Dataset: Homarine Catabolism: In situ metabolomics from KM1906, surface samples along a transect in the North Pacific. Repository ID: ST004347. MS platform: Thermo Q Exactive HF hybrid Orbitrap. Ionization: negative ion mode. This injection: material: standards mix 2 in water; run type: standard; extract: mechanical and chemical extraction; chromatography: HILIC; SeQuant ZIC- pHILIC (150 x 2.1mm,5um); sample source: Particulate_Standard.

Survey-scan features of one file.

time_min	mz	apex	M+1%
12.79	96.976	7.4e5	-
12.88	133.013	1.3e6	8
12.89	96.976	6.6e5	-
12.92	101.023	1.5e6	-
12.94	305.088	3.3e6	13
12.99	232.924	1.8e6	-
12.99	96.976	8.0e5	-
13.03	310.902	7.0e5	-
13.03	292.891	5.4e5	-
13.19	107.035	5.7e5	-
13.19	83.024	4.4e5	-
13.25	565.048	3.9e6	18
13.25	587.030	5.9e5	-
13.27	282.020	6.9e5	27
13.33	189.947	5.0e5	-
13.35	150.970	9.1e6	3
13.36	186.947	3.7e7	4
13.36	190.939	5.3e5	-
13.38	114.925	5.3e5	-
13.39	107.035	7.2e5	-
13.44	505.988	7.4e5	-
13.46	80.964	6.8e5	-
13.49	362.051	1.8e6	13
13.49	109.040	6.2e5	-
13.50	214.080	4.9e5	-
13.52	61.987	2.2e6	-
13.60	168.980	4.4e5	-
13.61	200.986	8.0e5	-
13.61	194.905	7.7e5	-
13.61	310.902	5.6e5	-
13.63	61.987	2.5e6	-
13.66	96.976	7.3e5	-
13.67	309.507	5.3e5	-
13.72	742.069	1.6e6	25
13.77	106.040	3.1e6	4
13.77	109.040	8.8e5	-
13.77	83.024	8.2e5	-
13.77	107.035	7.9e5	-
13.77	91.029	5.0e5	-
13.77	65.013	4.7e5	-
13.80	262.953	6.0e5	-
13.80	340.930	5.1e5	-
13.81	88.987	4.8e6	3
13.81	184.985	6.2e5	-
13.94	61.987	1.6e6	-
13.95	94.979	3.0e7	1
13.97	79.956	1.5e6	-
13.97	95.979	9.9e5	-
14.00	138.970	2.5e7	2
14.12	689.088	2.2e6	27
14.12	61.987	1.5e6	-
14.12	611.144	1.4e6	28
14.12	344.040	1.0e6	28
14.12	118.941	8.7e5	-
14.14	109.040	8.4e5	-
14.14	216.909	7.5e5	-
14.15	194.927	9.7e5	-
14.15	83.024	7.0e5	-
14.15	174.937	5.3e5	-
14.17	106.040	3.1e6	5
14.17	107.035	1.3e6	-
14.17	98.955	1.0e6	-
14.17	132.056	6.4e5	-
14.17	145.051	5.2e5	-
14.17	91.029	4.7e5	-
14.19	96.959	2.3e7	-
14.19	252.915	1.3e6	-
14.20	61.987	1.5e6	-
14.20	270.925	1.3e6	-
14.20	288.950	9.0e5	-
14.20	348.903	7.3e5	17
14.22	101.023	9.9e5	-
14.28	203.055	4.8e5	-
14.31	61.987	1.8e6	-
14.40	154.946	1.6e6	-
14.44	106.040	2.6e6	-
14.45	166.965	1.1e7	4
14.50	61.987	1.6e6	-
14.55	223.998	5.1e5	-
14.61	191.019	1.6e7	7
14.61	111.008	1.5e6	6
14.66	294.993	6.5e5	-
14.69	61.987	1.8e6	-
14.69	372.971	4.7e5	-
14.71	96.976	6.1e5	-
14.74	96.959	1.1e6	-
14.77	95.979	9.4e5	-
14.80	61.987	1.9e6	-
14.85	61.987	1.9e6	-
14.86	106.040	2.5e6	-
14.86	107.035	8.3e5	-
14.86	83.024	8.2e5	-
14.86	109.040	7.3e5	-
14.86	132.056	5.6e5	-
14.88	240.871	4.7e5	-
15.07	96.959	1.1e6	-
15.11	173.957	4.5e5	-
15.14	101.023	9.1e5	-
15.17	96.976	6.3e5	-
15.28	101.023	8.5e5	-
